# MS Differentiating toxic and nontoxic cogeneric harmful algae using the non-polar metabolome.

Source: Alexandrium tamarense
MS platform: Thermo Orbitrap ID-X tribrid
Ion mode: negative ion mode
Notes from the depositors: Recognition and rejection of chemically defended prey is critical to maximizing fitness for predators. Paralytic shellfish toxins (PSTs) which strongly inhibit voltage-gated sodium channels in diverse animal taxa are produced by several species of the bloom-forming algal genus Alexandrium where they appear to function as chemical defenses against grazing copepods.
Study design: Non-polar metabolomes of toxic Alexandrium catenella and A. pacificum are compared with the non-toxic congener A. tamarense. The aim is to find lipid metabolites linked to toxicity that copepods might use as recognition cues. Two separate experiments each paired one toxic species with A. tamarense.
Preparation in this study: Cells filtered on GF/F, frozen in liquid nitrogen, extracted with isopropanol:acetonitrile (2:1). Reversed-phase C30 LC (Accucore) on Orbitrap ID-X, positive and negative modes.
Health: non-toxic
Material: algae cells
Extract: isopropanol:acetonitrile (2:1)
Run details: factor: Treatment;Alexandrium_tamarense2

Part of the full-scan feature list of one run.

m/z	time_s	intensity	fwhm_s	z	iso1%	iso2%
405.096	49	6.1e5	4	-	-	-
377.119	49	6.1e5	4	-	-	-
425.140	49	6.1e5	8	-	-	-
201.077	49	6.0e5	3	-	-	-
579.221	49	5.9e5	3	-	-	-
411.179	49	5.8e5	4	-	-	-
383.067	49	5.7e5	6	-	-	-
433.172	49	5.4e5	4	-	-	-
481.167	49	5.2e5	2	-	-	-
413.145	49	5.0e5	3	-	-	-
377.182	49	4.4e5	2	-	-	-
349.087	49	4.4e5	3	-	-	-
447.143	49	1.3e6	8	-	-	-
475.219	49	1.3e6	11	-	-	-
415.161	49	1.3e6	9	-	-	-
433.127	49	1.2e6	6	-	-	-
475.175	49	1.2e6	9	-	-	-
477.154	49	1.1e6	8	-	-	-
419.192	49	1.1e6	9	-	-	-
289.130	49	1.1e6	10	-	-	-
367.153	49	1.1e6	8	-	-	-
529.230	49	1.1e6	9	-	-	-
311.114	49	1.1e6	9	-	-	-
341.056	49	1.0e6	7	-	-	-
467.206	49	1.0e6	9	-	-	-
333.075	49	1.0e6	6	-	-	-
535.196	49	9.5e5	9	-	-	-
295.119	49	9.5e5	9	-	-	-
463.138	49	9.3e5	8	-	-	-
425.182	49	9.2e5	9	-	-	-
297.098	49	9.2e5	7	-	-	-
401.145	49	9.1e5	8	-	-	-
419.112	49	9.1e5	8	-	-	-
243.088	49	8.7e5	9	-	-	-
515.214	49	8.7e5	9	-	-	-
481.204	49	8.6e5	8	-	-	-
349.069	49	8.5e5	5	-	-	-
439.156	49	8.4e5	10	-	-	-
281.103	49	8.3e5	9	-	-	-
367.140	49	8.3e5	8	-	-	-
351.139	49	8.1e5	7	-	-	-
551.228	49	8.0e5	9	-	-	-
433.208	49	7.8e5	10	-	-	-
381.155	49	7.6e5	7	-	-	-
323.127	49	7.4e5	6	-	-	-
521.181	49	7.3e5	9	-	-	-
397.150	49	7.2e5	8	-	-	-
599.271	49	7.2e5	10	-	-	-
563.226	49	7.2e5	9	-	-	-
507.165	49	7.2e5	7	-	-	-
457.172	49	7.0e5	8	-	-	-
231.088	49	6.6e5	12	-	-	-
445.164	49	6.6e5	6	-	-	-
369.051	49	6.5e5	3	-	-	-
493.149	49	6.5e5	4	-	-	-
481.222	49	6.4e5	9	-	-	-
225.077	49	6.3e5	4	-	-	-
425.195	49	6.2e5	6	-	-	-
593.237	49	6.2e5	5	-	-	-
387.130	49	6.1e5	3	-	-	-
479.187	49	6.0e5	6	-	-	-
271.083	49	6.0e5	5	-	-	-
391.134	49	5.9e5	5	-	-	-
449.122	49	5.9e5	5	-	-	-
381.168	49	5.8e5	8	-	-	-
495.165	49	5.1e5	4	-	-	-
409.109	49	4.9e5	3	-	-	-
253.109	50	1.2e6	10	-	-	-
363.085	50	1.0e6	9	-	-	-
213.113	50	1.0e6	10	-	-	-
227.093	50	9.8e5	10	-	-	-
459.188	50	9.6e5	10	-	-	-
549.212	50	9.4e5	9	-	-	-
417.132	50	9.4e5	8	-	-	-
427.161	50	9.1e5	9	-	-	-
267.124	50	8.5e5	11	-	-	-
199.098	50	7.8e5	10	-	-	-
501.198	50	7.8e5	4	-	-	-
467.170	50	7.7e5	7	-	-	-
573.255	50	7.7e5	10	-	-	-
393.114	50	7.1e5	6	-	-	-
533.181	50	6.9e5	5	-	-	-
555.244	50	6.8e5	9	-	-	-
559.239	50	6.7e5	8	-	-	-
301.093	50	6.5e5	4	-	-	-
547.197	50	6.3e5	4	-	-	-
449.177	50	6.1e5	6	-	-	-
483.188	50	6.0e5	3	-	-	-
347.134	50	5.8e5	6	-	-	-
495.182	50	5.3e5	4	-	-	-
545.225	50	4.8e5	3	-	-	-
487.182	50	4.4e5	3	-	-	-
505.186	51	1.2e6	9	-	-	-
461.195	51	1.1e6	9	-	-	-
259.119	51	9.6e5	11	-	-	-
485.204	51	9.1e5	9	-	-	-
453.190	51	8.7e5	8	-	-	-
503.214	51	8.6e5	8	-	-	-
461.203	51	8.4e5	12	-	-	-
439.198	51	8.3e5	11	-	-	-
